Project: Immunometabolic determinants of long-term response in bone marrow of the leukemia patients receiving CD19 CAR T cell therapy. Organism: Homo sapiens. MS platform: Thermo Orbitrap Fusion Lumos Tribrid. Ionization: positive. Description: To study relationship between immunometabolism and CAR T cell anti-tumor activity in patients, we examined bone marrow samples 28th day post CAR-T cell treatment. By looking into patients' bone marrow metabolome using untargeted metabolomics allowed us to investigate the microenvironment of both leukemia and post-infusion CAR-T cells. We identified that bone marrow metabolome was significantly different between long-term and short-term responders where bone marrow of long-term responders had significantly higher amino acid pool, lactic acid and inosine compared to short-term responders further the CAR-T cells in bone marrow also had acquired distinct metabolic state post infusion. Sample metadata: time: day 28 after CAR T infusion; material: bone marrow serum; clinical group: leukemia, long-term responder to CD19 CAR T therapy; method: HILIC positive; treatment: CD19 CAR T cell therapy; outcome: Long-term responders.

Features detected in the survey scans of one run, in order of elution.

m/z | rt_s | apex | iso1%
254.1610 | 392 | 2.0e5 | -
308.1477 | 392 | 1.8e5 | -
281.0315 | 392 | 8.1e5 | -
143.0729 | 392 | 3.1e5 | -
145.0760 | 392 | 3.0e5 | -
297.0057 | 392 | 1.7e5 | -
130.0861 | 393 | 1.2e6 | -
126.0119 | 393 | 5.1e5 | -
337.1426 | 393 | 2.2e5 | -
199.0012 | 393 | 1.1e6 | 9
84.0807 | 393 | 9.0e5 | -
163.0536 | 393 | 6.9e5 | -
661.2599 | 393 | 4.7e5 | -
157.9746 | 393 | 2.5e5 | -
230.1863 | 394 | 3.2e5 | -
226.1803 | 394 | 1.6e5 | -
112.0757 | 394 | 1.6e5 | -
622.2490 | 395 | 1.6e6 | -
228.0198 | 395 | 4.9e5 | -
139.0502 | 395 | 4.4e5 | -
130.1590 | 395 | 2.8e5 | -
202.1186 | 395 | 2.1e5 | -
248.0427 | 395 | 2.0e5 | -
368.0479 | 395 | 5.9e5 | 19
166.1567 | 395 | 5.1e5 | -
301.0613 | 395 | 3.6e5 | -
374.0350 | 395 | 3.5e5 | -
503.1139 | 395 | 3.3e5 | -
352.0531 | 395 | 3.0e5 | -
277.0449 | 395 | 3.0e5 | -
308.0635 | 395 | 1.8e5 | -
324.0584 | 396 | 1.1e6 | 15
280.1542 | 396 | 4.8e5 | -
178.2873 | 396 | 3.2e5 | -
120.0443 | 396 | 3.1e5 | -
80.0494 | 396 | 2.5e5 | -
79.0416 | 396 | 1.6e5 | -
94.0651 | 396 | 1.1e6 | -
235.1330 | 396 | 9.7e5 | 16
80.1309 | 396 | 9.1e5 | -
303.1204 | 396 | 9.0e5 | 18
136.0757 | 396 | 8.0e5 | -
665.2546 | 396 | 8.0e5 | 35
126.1364 | 396 | 7.7e5 | -
83.0855 | 396 | 6.9e5 | -
586.2491 | 396 | 5.9e5 | 25
501.2077 | 396 | 4.8e5 | -
135.0440 | 396 | 3.1e5 | -
121.1574 | 396 | 3.0e5 | -
174.0549 | 396 | 2.8e5 | -
266.1387 | 396 | 2.6e5 | -
168.1600 | 396 | 2.6e5 | -
298.1648 | 396 | 1.9e5 | -
202.1550 | 397 | 1.4e6 | 9
287.1965 | 397 | 4.7e5 | -
132.1079 | 397 | 4.7e5 | -
230.1388 | 397 | 4.2e5 | -
116.0706 | 397 | 3.3e5 | -
102.0549 | 397 | 3.0e5 | -
525.3295 | 397 | 2.4e5 | -
182.0578 | 397 | 2.2e5 | -
129.0910 | 397 | 2.1e5 | -
177.0692 | 397 | 1.8e5 | -
284.2421 | 397 | 1.8e5 | -
261.1810 | 398 | 6.4e5 | -
258.1086 | 398 | 3.7e5 | -
126.0661 | 398 | 3.5e5 | -
178.0863 | 398 | 3.3e5 | -
220.1808 | 398 | 1.8e5 | -
325.1024 | 399 | 1.9e5 | -
85.0841 | 399 | 1.9e5 | -
517.1082 | 399 | 1.9e5 | -
189.1450 | 399 | 1.6e5 | -
501.1342 | 399 | 9.0e5 | 23
302.1964 | 399 | 5.9e5 | -
112.0618 | 399 | 4.6e5 | -
85.0284 | 399 | 2.6e5 | -
287.0458 | 399 | 1.9e5 | -
158.0672 | 399 | 1.9e5 | -
118.0811 | 400 | 1.5e6 | -
177.1347 | 400 | 3.6e5 | -
184.0903 | 400 | 1.6e6 | 9
281.0315 | 400 | 2.2e5 | -
199.1013 | 400 | 2.1e5 | -
169.0668 | 400 | 2.0e5 | -
253.1183 | 401 | 1.7e6 | 12
162.1237 | 401 | 2.4e5 | -
235.1655 | 401 | 1.3e6 | 11
156.0421 | 401 | 7.3e5 | -
257.1473 | 401 | 5.8e5 | -
126.1025 | 401 | 2.1e5 | -
460.2179 | 403 | 5.5e5 | -
130.0974 | 403 | 5.0e5 | -
465.1728 | 403 | 3.3e5 | 32
245.0370 | 403 | 1.9e5 | -
89.0345 | 403 | 8.5e5 | -
104.9923 | 403 | 2.7e5 | -
80.9478 | 403 | 1.9e5 | -
74.0964 | 404 | 1.4e6 | 7
131.1179 | 404 | 8.8e5 | -
